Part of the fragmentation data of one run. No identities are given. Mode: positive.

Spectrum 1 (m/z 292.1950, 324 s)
peak 93.069 I=4
peak 107.068 I=4
peak 107.085 I=4
peak 111.083 I=4
peak 129.079 I=4
peak 131.091 I=4
peak 133.103 I=5
peak 135.104 I=4
peak 178.169 I=4
peak 246.217 I=7
peak 250.216 I=4
peak 274.217 I=100
peak 274.237 I=4
peak 275.219 I=16

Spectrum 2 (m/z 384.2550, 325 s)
peak 114.092 I=100
peak 115.103 I=8
peak 155.133 I=12
peak 168.099 I=11
peak 196.169 I=9
peak 209.165 I=15
peak 220.195 I=10
peak 227.121 I=7
peak 228.163 I=8
peak 303.183 I=6
peak 309.247 I=6
peak 341.238 I=6
peak 357.074 I=21
peak 358.104 I=9

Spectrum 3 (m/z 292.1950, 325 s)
peak 79.061 I=10
peak 91.054 I=13
peak 93.071 I=11
peak 105.069 I=10
peak 111.079 I=10
peak 134.033 I=10
peak 149.096 I=9
peak 151.110 I=16
peak 174.139 I=10
peak 211.088 I=42
peak 246.219 I=11
peak 274.147 I=12
peak 274.218 I=100
peak 275.217 I=18

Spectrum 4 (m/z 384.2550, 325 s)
peak 100.112 I=13
peak 114.091 I=100
peak 114.101 I=16
peak 148.120 I=11
peak 152.107 I=13
peak 155.129 I=23
peak 196.168 I=12
peak 213.182 I=14
peak 220.183 I=12
peak 228.151 I=11
peak 228.167 I=17
peak 309.259 I=16
peak 357.085 I=22
peak 384.250 I=16

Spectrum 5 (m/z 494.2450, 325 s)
peak 408.219 I=100

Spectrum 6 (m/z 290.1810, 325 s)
peak 107.087 I=98
peak 117.074 I=69
peak 129.072 I=77
peak 131.082 I=82
peak 131.091 I=97
peak 132.083 I=90
peak 132.091 I=76
peak 143.090 I=100
peak 146.098 I=88
peak 148.109 I=76
peak 148.117 I=91
peak 191.130 I=86
peak 208.148 I=66
peak 272.202 I=97

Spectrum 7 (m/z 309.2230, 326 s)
peak 82.065 I=11
peak 105.067 I=7
peak 110.057 I=14
peak 110.063 I=16
peak 127.087 I=12
peak 128.066 I=5
peak 145.091 I=11
peak 145.099 I=46
peak 199.143 I=4
peak 227.177 I=100
peak 228.173 I=9
peak 228.184 I=8
peak 253.135 I=4
peak 309.220 I=7

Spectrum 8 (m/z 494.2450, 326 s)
peak 114.092 I=100

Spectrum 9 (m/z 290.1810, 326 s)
peak 105.071 I=58
peak 117.072 I=72
peak 120.085 I=40
peak 123.052 I=39
peak 129.072 I=100
peak 131.088 I=46
peak 135.112 I=54
peak 145.102 I=74
peak 145.110 I=59
peak 148.082 I=42
peak 159.092 I=43
peak 208.131 I=47
peak 272.209 I=73
peak 273.205 I=59

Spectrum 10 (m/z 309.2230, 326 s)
peak 82.073 I=7
peak 98.068 I=7
peak 110.058 I=23
peak 110.067 I=11
peak 127.086 I=10
peak 145.094 I=40
peak 145.106 I=13
peak 146.109 I=9
peak 149.031 I=6
peak 179.083 I=8
peak 210.919 I=6
peak 227.176 I=100
peak 228.102 I=6
peak 228.179 I=16

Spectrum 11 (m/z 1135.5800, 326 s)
peak 317.050 I=12
peak 321.081 I=9
peak 335.065 I=15
peak 353.072 I=97
peak 405.353 I=11
peak 423.363 I=100
peak 424.366 I=22
peak 441.373 I=36
peak 515.123 I=13
peak 581.387 I=8
peak 599.396 I=13
peak 600.401 I=8
peak 973.508 I=10
peak 974.507 I=10

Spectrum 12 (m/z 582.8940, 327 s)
peak 114.092 I=100
peak 268.212 I=60
peak 324.763 I=67
peak 341.249 I=42
peak 388.284 I=42
peak 389.809 I=84
peak 397.291 I=45
peak 453.834 I=49
peak 454.333 I=79
peak 501.374 I=41
peak 510.377 I=98
peak 510.874 I=91
peak 517.364 I=45
peak 574.410 I=54

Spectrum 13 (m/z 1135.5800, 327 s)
peak 159.030 I=12
peak 177.038 I=7
peak 317.051 I=13
peak 321.082 I=8
peak 335.064 I=14
peak 353.070 I=92
peak 423.362 I=100
peak 424.367 I=22
peak 441.373 I=30
peak 442.377 I=9
peak 515.127 I=16
peak 599.396 I=16
peak 973.491 I=7
peak 974.508 I=9

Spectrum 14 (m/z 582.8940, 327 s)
peak 114.092 I=58
peak 210.149 I=21
peak 228.158 I=43
peak 255.067 I=18
peak 341.245 I=66
peak 358.279 I=19
peak 435.330 I=21
peak 444.842 I=27
peak 453.839 I=53
peak 454.332 I=28
peak 510.376 I=100
peak 510.875 I=53
peak 511.379 I=20
peak 574.407 I=20

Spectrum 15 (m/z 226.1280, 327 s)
peak 91.058 I=16
peak 144.081 I=21
peak 144.140 I=19
peak 144.146 I=8
peak 157.086 I=10
peak 182.096 I=19
peak 183.110 I=16
peak 184.114 I=14
peak 196.107 I=44
peak 196.116 I=100
peak 197.120 I=15
peak 210.128 I=98
peak 211.135 I=91
peak 211.143 I=39

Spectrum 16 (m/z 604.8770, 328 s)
peak 385.070 I=100
peak 386.073 I=23
peak 395.127 I=14
peak 547.890 I=13

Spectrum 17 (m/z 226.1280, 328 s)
peak 143.088 I=4
peak 144.084 I=4
peak 144.135 I=4
peak 157.088 I=4
peak 157.101 I=6
peak 158.107 I=3
peak 182.094 I=8
peak 184.110 I=10
peak 196.113 I=48
peak 197.118 I=8
peak 197.128 I=4
peak 198.128 I=6
peak 210.130 I=100
peak 211.136 I=68

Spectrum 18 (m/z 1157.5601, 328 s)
peak 255.071 I=5
peak 349.028 I=4
peak 423.382 I=3
peak 427.269 I=6
peak 794.509 I=3
peak 939.721 I=5
peak 951.116 I=4
peak 955.499 I=3
peak 1078.532 I=3
peak 1088.147 I=3
peak 1111.557 I=3
peak 1143.501 I=3
peak 1149.049 I=6
peak 1157.548 I=100

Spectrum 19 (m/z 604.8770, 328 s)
peak 207.118 I=18
peak 233.029 I=23
peak 243.107 I=19
peak 307.166 I=20
peak 385.069 I=100
peak 385.082 I=38
peak 386.069 I=53
peak 395.124 I=29
peak 396.138 I=19
peak 416.510 I=19
peak 454.818 I=17
peak 504.294 I=18
peak 523.653 I=17
peak 544.270 I=23

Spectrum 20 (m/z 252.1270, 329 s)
peak 83.084 I=6
peak 83.089 I=13
peak 93.070 I=12
peak 105.066 I=6
peak 107.085 I=8
peak 111.081 I=100
peak 125.097 I=17
peak 126.129 I=6
peak 128.109 I=23
peak 128.120 I=11
peak 193.171 I=6
peak 210.190 I=6
peak 211.192 I=9
peak 235.113 I=7

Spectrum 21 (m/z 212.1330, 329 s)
peak 69.072 I=68
peak 77.044 I=44
peak 82.065 I=39
peak 91.055 I=65
peak 121.099 I=43
peak 157.073 I=53
peak 168.083 I=38
peak 169.105 I=38
peak 171.104 I=76
peak 171.112 I=65
peak 180.101 I=43
peak 196.112 I=100
peak 197.122 I=56
peak 198.124 I=40

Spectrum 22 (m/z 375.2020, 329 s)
peak 79.061 I=28
peak 114.094 I=53
peak 137.063 I=32
peak 145.098 I=31
peak 149.022 I=72
peak 149.029 I=31
peak 261.224 I=30
peak 276.156 I=73
peak 276.171 I=100
peak 293.188 I=33
peak 357.259 I=33
peak 357.275 I=47
peak 358.239 I=33
peak 358.262 I=30

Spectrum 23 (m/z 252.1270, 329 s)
peak 83.091 I=19
peak 95.092 I=20
peak 107.090 I=17
peak 111.080 I=100
peak 120.083 I=17
peak 124.080 I=18
peak 128.106 I=41
peak 135.093 I=15
peak 136.079 I=15
peak 195.100 I=21
peak 210.194 I=46
peak 224.128 I=18
peak 236.133 I=22
peak 237.149 I=24

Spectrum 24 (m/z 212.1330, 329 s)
peak 65.044 I=36
peak 83.087 I=79
peak 91.058 I=51
peak 93.066 I=41
peak 94.079 I=39
peak 95.085 I=47
peak 128.066 I=32
peak 129.075 I=49
peak 159.132 I=43
peak 171.105 I=59
peak 196.108 I=49
peak 196.119 I=73
peak 197.083 I=35
peak 197.120 I=100

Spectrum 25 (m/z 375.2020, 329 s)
peak 115.095 I=62
peak 126.097 I=35
peak 138.060 I=29
peak 195.019 I=35
peak 224.125 I=49
peak 263.178 I=35
peak 275.143 I=37
peak 276.061 I=29
peak 276.161 I=100
peak 289.147 I=29
peak 294.175 I=59
peak 318.095 I=44
peak 333.134 I=40
peak 358.243 I=63

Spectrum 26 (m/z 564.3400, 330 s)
peak 181.130 I=66
peak 227.178 I=65
peak 243.168 I=77
peak 282.179 I=99
peak 294.157 I=82
peak 304.254 I=86
peak 361.068 I=87
peak 376.258 I=65
peak 378.167 I=75
peak 393.179 I=90
peak 429.173 I=77
peak 435.326 I=64
peak 465.223 I=70
peak 471.745 I=100

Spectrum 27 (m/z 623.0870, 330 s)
peak 319.016 I=2
peak 357.077 I=3
peak 385.071 I=100
peak 386.075 I=21
peak 413.063 I=2
peak 431.078 I=5
peak 432.083 I=4
peak 559.095 I=3

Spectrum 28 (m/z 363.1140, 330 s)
peak 157.081 I=22
peak 202.087 I=9
peak 210.152 I=10
peak 247.057 I=100
peak 263.105 I=9
peak 263.175 I=10
peak 281.184 I=13
peak 282.216 I=25
peak 300.118 I=20
peak 305.094 I=10
peak 305.117 I=11
peak 305.728 I=10
peak 346.252 I=14
peak 346.269 I=10

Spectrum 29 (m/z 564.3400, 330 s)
peak 99.088 I=66
peak 127.035 I=57
peak 214.211 I=100
peak 227.114 I=70
peak 241.134 I=94
peak 241.161 I=91
peak 333.267 I=63
peak 336.731 I=59
peak 370.141 I=84
peak 464.341 I=74
peak 468.137 I=71
peak 535.754 I=68
peak 546.316 I=85
peak 547.351 I=62

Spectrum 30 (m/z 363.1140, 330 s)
peak 114.095 I=15
peak 120.084 I=9
peak 137.066 I=9
peak 139.077 I=10
peak 157.084 I=43
peak 192.173 I=15
peak 199.112 I=13
peak 208.101 I=12
peak 247.060 I=100
peak 248.061 I=10
peak 281.191 I=36
peak 282.203 I=9
peak 305.099 I=10
peak 346.214 I=9

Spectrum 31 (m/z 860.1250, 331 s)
peak 717.925 I=6
peak 717.951 I=2
peak 718.429 I=2
peak 718.934 I=2
peak 794.687 I=2
peak 794.784 I=1
peak 804.463 I=1
peak 826.107 I=2
peak 826.446 I=6
peak 826.772 I=2
peak 827.129 I=1
peak 839.790 I=1
peak 854.127 I=2
peak 860.123 I=100

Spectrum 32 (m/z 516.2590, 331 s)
peak 516.194 I=1
peak 516.282 I=100
peak 516.361 I=1

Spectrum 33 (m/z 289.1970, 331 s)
peak 80.048 I=4
peak 80.057 I=4
peak 83.086 I=7
peak 107.061 I=56
peak 125.069 I=5
peak 162.127 I=16
peak 162.136 I=6
peak 172.111 I=6
peak 177.126 I=7
peak 177.138 I=4
peak 189.139 I=100
peak 190.144 I=12
peak 207.149 I=23
peak 208.150 I=6

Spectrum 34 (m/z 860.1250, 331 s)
peak 323.687 I=2
peak 717.917 I=3
peak 718.427 I=4
peak 791.697 I=1
peak 795.600 I=2
peak 826.129 I=2
peak 826.444 I=3
peak 826.764 I=1
peak 826.799 I=3
peak 843.314 I=1
peak 854.433 I=2
peak 854.459 I=2
peak 854.786 I=2
peak 860.123 I=100

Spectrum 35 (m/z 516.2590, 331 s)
peak 248.205 I=98
peak 358.263 I=100

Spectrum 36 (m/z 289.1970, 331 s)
peak 80.052 I=7
peak 91.053 I=7
peak 105.072 I=11
peak 107.060 I=52
peak 107.066 I=13
peak 161.098 I=17
peak 162.130 I=46
peak 172.116 I=18
peak 184.124 I=8
peak 189.141 I=100
peak 190.139 I=12
peak 191.071 I=7
peak 207.151 I=48
peak 208.155 I=7

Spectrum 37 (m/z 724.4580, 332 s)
peak 89.062 I=15
peak 113.100 I=14
peak 133.088 I=100
peak 177.111 I=51
peak 187.135 I=20
peak 221.135 I=17
peak 221.146 I=11
peak 231.159 I=15
peak 275.186 I=16
peak 656.384 I=14
peak 707.439 I=99
peak 707.472 I=18
peak 708.451 I=28
peak 724.454 I=30

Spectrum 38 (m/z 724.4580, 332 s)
peak 89.060 I=31
peak 133.088 I=81
peak 143.106 I=19
peak 177.110 I=35
peak 177.119 I=21
peak 178.117 I=8
peak 187.132 I=17
peak 221.139 I=15
peak 231.162 I=41
peak 275.190 I=12
peak 656.390 I=19
peak 707.446 I=100
peak 708.443 I=40
peak 724.451 I=14

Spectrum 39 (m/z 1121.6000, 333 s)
peak 163.062 I=10
peak 339.096 I=8
peak 405.351 I=11
peak 423.361 I=100
peak 424.367 I=26
peak 441.371 I=15
peak 441.387 I=7
peak 442.378 I=6
peak 581.385 I=11
peak 585.420 I=6
peak 599.394 I=26
peak 600.400 I=11
peak 617.411 I=5
peak 779.465 I=6

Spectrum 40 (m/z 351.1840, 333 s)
peak 149.025 I=55
peak 165.100 I=60
peak 194.118 I=35
peak 232.113 I=59
peak 239.128 I=59
peak 247.184 I=62
peak 252.119 I=36
peak 253.114 I=75
peak 270.069 I=34
peak 307.204 I=38
peak 333.194 I=61
peak 333.215 I=85
peak 334.209 I=48
peak 351.188 I=100

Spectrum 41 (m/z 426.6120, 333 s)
peak 100.120 I=19
peak 114.092 I=100
peak 155.128 I=22
peak 196.169 I=26
peak 210.147 I=14
peak 212.173 I=13
peak 215.134 I=24
peak 220.190 I=19
peak 240.190 I=15
peak 268.218 I=24
peak 268.716 I=17
peak 276.730 I=14
peak 324.752 I=33
peak 326.285 I=22

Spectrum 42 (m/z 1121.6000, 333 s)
peak 163.061 I=9
peak 321.082 I=8
peak 339.094 I=8
peak 405.352 I=8
peak 423.362 I=100
peak 424.367 I=24
peak 441.374 I=17
peak 581.384 I=11
peak 599.393 I=24
peak 600.397 I=10
peak 617.410 I=6
peak 779.459 I=5
peak 780.458 I=4
peak 797.471 I=5

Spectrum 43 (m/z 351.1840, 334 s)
peak 135.085 I=34
peak 138.105 I=27
peak 167.118 I=28
peak 170.073 I=40
peak 180.103 I=31
peak 216.101 I=27
peak 232.121 I=45
peak 247.182 I=38
peak 253.115 I=62
peak 253.137 I=43
peak 270.082 I=100
peak 333.197 I=30
peak 333.215 I=49
peak 340.134 I=31

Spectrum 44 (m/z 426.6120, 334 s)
peak 96.088 I=9
peak 114.093 I=100
peak 182.152 I=11
peak 196.171 I=14
peak 210.143 I=9
peak 210.153 I=23
peak 220.191 I=10
peak 227.177 I=9
peak 240.193 I=9
peak 309.254 I=9
peak 319.688 I=16
peak 326.286 I=10
peak 333.264 I=12
peak 354.273 I=9

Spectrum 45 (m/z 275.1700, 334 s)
peak 69.071 I=15
peak 79.056 I=15
peak 91.053 I=48
peak 93.072 I=23
peak 105.071 I=100
peak 119.090 I=58
peak 121.102 I=20
peak 131.090 I=26
peak 133.099 I=21
peak 133.105 I=25
peak 135.084 I=15
peak 147.117 I=39
peak 161.133 I=35
peak 247.194 I=23

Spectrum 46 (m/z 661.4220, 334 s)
peak 369.282 I=70
peak 514.257 I=89
peak 532.048 I=100
peak 597.420 I=72
peak 649.435 I=76
peak 652.342 I=77

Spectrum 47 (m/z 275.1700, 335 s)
peak 79.052 I=19
peak 91.056 I=20
peak 92.061 I=21
peak 96.868 I=19
peak 105.068 I=32
peak 105.074 I=100
peak 117.073 I=19
peak 119.090 I=42
peak 123.049 I=28
peak 133.100 I=29
peak 145.101 I=20
peak 189.097 I=26
peak 193.062 I=21
peak 233.165 I=22

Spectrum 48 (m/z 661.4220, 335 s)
peak 417.136 I=43
peak 475.135 I=56
peak 535.600 I=80
peak 614.707 I=100
peak 644.387 I=69

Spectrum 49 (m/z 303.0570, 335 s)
peak 121.069 I=5
peak 123.045 I=58
peak 135.045 I=8
peak 137.062 I=30
peak 149.060 I=4
peak 151.039 I=100
peak 152.041 I=5
peak 153.015 I=5
peak 153.027 I=5
peak 163.039 I=4
peak 179.035 I=26
peak 191.073 I=4
peak 203.121 I=7
peak 221.130 I=8

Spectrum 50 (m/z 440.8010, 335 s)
peak 96.084 I=8
peak 114.093 I=100
peak 155.131 I=10
peak 166.122 I=10
peak 196.176 I=12
peak 210.150 I=34
peak 227.180 I=8
peak 228.162 I=20
peak 228.170 I=9
peak 245.183 I=8
peak 265.228 I=9
peak 309.256 I=9
peak 323.240 I=11
peak 341.236 I=8

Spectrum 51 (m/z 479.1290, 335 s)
peak 149.024 I=7
peak 207.064 I=23
peak 215.049 I=6
peak 229.047 I=5
peak 255.084 I=3
peak 265.107 I=100
peak 266.109 I=7
peak 266.127 I=4
peak 305.096 I=6
peak 375.099 I=3
peak 375.114 I=5
peak 378.201 I=4
peak 421.106 I=14
peak 462.257 I=4

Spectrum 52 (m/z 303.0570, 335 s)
peak 83.049 I=3
peak 95.050 I=3
peak 107.050 I=8
peak 123.044 I=41
peak 137.060 I=18
peak 151.040 I=100
peak 153.019 I=5
peak 153.055 I=3
peak 163.040 I=4
peak 163.078 I=4
peak 175.122 I=4
peak 179.035 I=14
peak 203.119 I=9
peak 221.129 I=7

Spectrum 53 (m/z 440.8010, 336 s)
peak 114.092 I=100
peak 115.094 I=9
peak 120.086 I=10
peak 148.055 I=6
peak 149.136 I=9
peak 196.176 I=8
peak 209.165 I=16
peak 210.145 I=10
peak 210.153 I=14
peak 213.199 I=11
peak 228.161 I=20
peak 267.216 I=9
peak 322.241 I=5
peak 323.235 I=7

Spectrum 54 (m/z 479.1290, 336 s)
peak 149.025 I=8
peak 189.058 I=3
peak 207.065 I=23
peak 215.054 I=5
peak 229.048 I=2
peak 265.108 I=100
peak 266.113 I=15
peak 305.097 I=4
peak 305.113 I=3
peak 375.108 I=7
peak 421.105 I=3
peak 422.127 I=2
peak 462.235 I=3
peak 462.256 I=2

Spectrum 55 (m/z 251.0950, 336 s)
peak 103.060 I=22
peak 121.106 I=37
peak 124.115 I=21
peak 125.065 I=20
peak 147.010 I=27
peak 149.024 I=29
peak 169.076 I=27
peak 195.130 I=24
peak 210.130 I=33
peak 222.127 I=96
peak 223.134 I=100
peak 223.150 I=48
peak 236.147 I=92
peak 237.148 I=31

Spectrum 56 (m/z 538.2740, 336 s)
peak 265.105 I=81
peak 281.171 I=91
peak 493.107 I=100

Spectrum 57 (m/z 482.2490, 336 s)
peak 265.234 I=16
peak 266.213 I=19
peak 266.225 I=26
peak 283.240 I=22
peak 300.260 I=18
peak 300.269 I=20
peak 324.149 I=31
peak 335.224 I=47
peak 353.231 I=39
peak 364.177 I=30
peak 446.259 I=17
peak 464.267 I=100
peak 465.268 I=31
peak 466.375 I=22

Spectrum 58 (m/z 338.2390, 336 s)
peak 126.130 I=16
peak 135.120 I=17
peak 151.114 I=20
peak 154.092 I=18
peak 161.059 I=36
peak 161.067 I=42
peak 162.065 I=20
peak 184.084 I=17
peak 192.109 I=17
peak 196.134 I=68
peak 222.188 I=32
peak 252.083 I=17
peak 256.133 I=35
peak 320.261 I=100

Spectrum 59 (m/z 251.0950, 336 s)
peak 91.056 I=34
peak 105.075 I=29
peak 107.050 I=25
peak 119.092 I=29
peak 135.081 I=25
peak 151.094 I=38
peak 152.116 I=34
peak 157.070 I=25
peak 166.084 I=40
peak 183.113 I=30
peak 222.124 I=55
peak 222.136 I=56
peak 223.134 I=100
peak 223.143 I=74

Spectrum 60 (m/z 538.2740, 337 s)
peak 114.091 I=49
peak 210.155 I=74
peak 265.102 I=100
peak 270.136 I=45
peak 358.001 I=47
peak 367.323 I=54
peak 405.315 I=79
peak 408.095 I=64
peak 444.833 I=52
peak 447.687 I=67
peak 479.330 I=50
peak 493.107 I=88
peak 495.292 I=56
peak 521.319 I=55

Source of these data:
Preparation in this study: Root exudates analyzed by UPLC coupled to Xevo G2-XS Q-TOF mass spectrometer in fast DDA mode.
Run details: run type: pooled QC
Dataset: CoverCrop RootExudates LCMS/MS DDA
MassIVE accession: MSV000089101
